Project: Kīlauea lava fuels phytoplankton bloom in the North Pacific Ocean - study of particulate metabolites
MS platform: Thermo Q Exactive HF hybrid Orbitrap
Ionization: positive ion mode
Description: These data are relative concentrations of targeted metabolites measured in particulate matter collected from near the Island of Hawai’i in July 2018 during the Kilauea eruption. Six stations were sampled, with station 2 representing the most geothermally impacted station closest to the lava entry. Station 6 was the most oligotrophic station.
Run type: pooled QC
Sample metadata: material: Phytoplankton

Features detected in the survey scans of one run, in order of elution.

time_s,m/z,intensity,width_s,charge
615,240.1201,5.3e4,3,-
615,103.9559,2.1e5,64,-
615,258.2428,6.0e4,5,-
616,188.5634,1.6e5,2,-
616,156.9906,1.5e5,3,-
616,222.6059,5.8e4,10,-
617,102.0273,6.3e4,4,-
617,199.9880,5.3e5,5,-
617,188.5634,1.8e5,6,-
618,399.2508,8.8e4,3,1
618,124.0413,8.4e4,13,-
618,139.0288,3.5e4,4,-
618,156.9907,1.7e5,3,-
618,141.9835,6.5e4,48,-
618,167.5484,5.4e4,13,-
618,102.0410,8.6e4,10,-
618,122.5567,5.2e4,5,-
618,144.9949,4.7e4,8,-
619,305.2687,4.3e4,4,-
619,327.2506,4.3e4,3,-
619,322.2952,4.7e4,3,-
619,194.0215,6.3e4,341,-
619,169.0088,5.4e4,36,-
620,102.0916,8.7e4,1,-
620,261.2425,4.4e4,4,-
621,163.0754,7.1e4,4,-
622,312.2534,3.6e4,3,-
623,301.2163,5.5e4,3,-
623,111.5222,5.3e4,19,-
624,293.1748,1.3e5,3,1
624,122.5384,4.1e4,5,-
624,144.9709,3.9e4,4,-
624,199.9880,5.0e5,1,-
624,102.0271,6.6e4,16,-
625,271.2268,2.0e5,4,1
625,131.0351,4.1e4,5,-
625,102.0917,8.5e4,1,-
626,124.0413,8.8e4,6,-
626,111.0237,3.9e4,6,-
626,122.5572,4.3e4,3,-
626,188.5634,1.5e5,3,-
627,199.9880,5.3e5,3,-
627,102.0916,7.8e4,1,-
627,300.2898,3.7e4,3,-
627,156.9907,1.5e5,6,-
627,219.1744,5.9e4,4,-
628,97.5148,3.5e4,22,-
628,249.1850,2.8e5,3,1
628,123.5506,1.1e5,107,-
628,102.0411,7.3e4,8,-
629,95.0496,1.4e5,8,-
629,222.6061,5.7e4,4,-
629,144.9708,4.1e4,3,-
630,242.2842,1.5e5,4,1
630,197.0202,6.3e4,12,-
630,122.5567,4.8e4,7,-
630,124.0413,8.4e4,10,-
630,309.9079,1.0e5,331,-
631,235.1693,6.5e5,3,1
631,321.2425,1.6e5,3,1
631,195.0317,4.6e4,221,-
631,181.0478,1.6e5,170,-
631,276.9132,1.4e5,475,-
631,311.9048,4.7e4,76,-
632,172.9564,4.8e5,59,-
632,156.9906,1.7e5,5,-
632,218.1572,3.5e4,12,-
632,188.5634,1.6e5,6,2
632,181.0145,9.3e4,533,-
632,133.5300,4.1e4,5,-
633,199.9880,5.3e5,9,-
633,111.5209,4.6e4,4,-
633,317.2112,4.0e4,4,-
634,188.5634,1.3e5,3,-
634,102.0917,9.0e4,9,-
634,327.0781,3.7e5,3,1
634,326.1967,9.4e4,3,-
634,113.5176,3.8e4,24,-
635,131.0350,4.2e4,6,-
635,232.6073,3.7e4,2,-
636,111.0206,4.8e5,10,-
636,188.5634,1.3e5,1,-
636,102.0411,6.4e4,10,-
636,122.5565,4.3e4,10,-
637,94.5462,1.8e5,29,-
637,199.9880,4.9e5,2,1
637,103.9559,2.1e5,22,-
637,321.2425,1.4e5,3,1
637,95.0496,1.3e5,7,-
638,169.0088,5.1e4,5,-
638,299.3058,5.4e4,3,-
638,144.9962,3.5e4,17,-
639,239.2006,4.4e4,3,-
639,156.9907,1.5e5,6,-
640,167.5484,5.9e4,16,-
640,330.3367,3.7e4,13,-
640,131.0350,3.7e4,4,-
641,163.0754,5.4e5,6,1
641,199.9880,4.8e5,3,1
641,343.1541,2.2e5,6,1
641,188.5634,1.6e5,5,-
641,365.1361,2.0e5,5,1
641,360.1806,1.5e5,4,1
641,156.9906,1.5e5,2,-
641,124.0413,7.7e4,5,-
641,214.9862,7.0e4,170,-
641,280.1624,6.3e4,6,-
641,388.2120,8.0e4,6,1
641,105.0339,7.6e4,8,-
641,222.6079,5.4e4,4,-
642,102.0275,8.5e4,21,-
642,122.5385,4.8e4,9,-
642,188.5634,1.6e5,2,-
643,277.1799,8.8e4,4,-
643,131.0350,4.9e4,4,-
643,319.9368,4.3e4,110,-
643,205.0860,3.5e4,5,-
644,279.1592,3.1e5,6,-
644,156.9907,1.5e5,5,-
644,124.0414,8.8e4,9,-
644,190.0499,7.6e4,7,-
644,102.0917,8.8e4,5,-
644,336.8688,3.7e4,260,-
645,95.0496,1.2e5,6,-
645,222.6061,5.6e4,5,-
645,163.0013,4.2e4,143,-
645,475.2977,8.3e4,3,1
645,102.0411,7.4e4,6,-
645,122.5563,4.9e4,6,-
645,336.3109,3.8e4,4,-
646,94.5470,1.6e5,23,-
647,275.2582,6.6e4,4,-
647,199.9880,5.1e5,8,-
647,111.0206,4.7e5,13,-
647,156.9907,1.5e5,2,-
649,167.5484,5.1e4,6,-
649,102.0917,8.7e4,3,-
649,222.6085,4.9e4,4,-
650,169.0088,5.4e4,11,-
651,188.5634,1.5e5,6,-
651,158.0029,1.0e5,52,-
651,111.5222,5.7e4,10,-
651,146.5186,4.0e4,2,-
651,238.1986,3.8e4,3,-
651,103.9559,2.1e5,20,-
652,171.0057,1.5e5,139,-
652,126.5423,5.5e4,13,-
652,199.9880,4.7e5,2,1
652,156.9907,1.5e5,4,-
652,124.0413,8.2e4,7,-
652,222.6070,5.6e4,13,-
653,325.8802,9.4e4,219,-
653,102.0414,7.0e4,14,-
653,122.5565,4.6e4,10,-
653,144.9945,4.3e4,8,-
654,209.0767,7.0e4,4,-
654,228.2323,7.1e4,6,-
654,111.5380,4.1e4,11,-
654,102.0917,8.2e4,5,-
655,169.0088,5.2e4,24,-
655,111.0205,4.3e5,2,-
655,95.0496,1.0e5,4,-
655,131.0351,5.3e4,7,-
656,156.9906,1.6e5,6,-
656,188.5634,1.5e5,4,-
656,199.9880,5.1e5,4,-
656,232.1697,4.8e4,3,-
657,121.0286,4.3e4,4,-
658,91.0548,6.1e5,3,1
658,190.0499,2.6e5,3,1
658,335.1254,2.5e5,3,1
658,205.0860,1.9e5,3,1
658,217.0754,4.5e4,2,-
658,330.1700,3.8e4,3,-
658,199.9880,4.7e5,3,-
658,358.2013,2.7e5,3,1
658,343.0966,7.8e4,3,-
658,397.0959,4.5e4,3,-
658,131.0350,4.3e4,6,-
658,351.0993,3.8e4,3,-
658,94.5460,1.8e5,30,-
659,102.0917,9.1e4,3,-
659,111.0206,4.5e5,8,-
660,124.0414,7.3e4,9,-
660,188.5634,1.4e5,1,-
660,102.0274,8.1e4,12,-
660,167.5485,6.9e4,14,-
660,122.5386,5.5e4,3,-
660,144.9709,4.7e4,4,-
660,355.2820,5.4e4,4,-
661,266.8843,5.7e4,200,-
661,188.5634,1.6e5,7,-
661,554.2568,4.3e4,13,-
661,519.2197,6.1e4,7,-
661,122.5576,5.0e4,2,-
661,144.9955,4.4e4,2,-
662,95.0496,1.3e5,4,-
662,202.0035,6.4e4,351,-
662,350.3266,4.7e4,5,-
662,129.0405,5.1e4,189,-
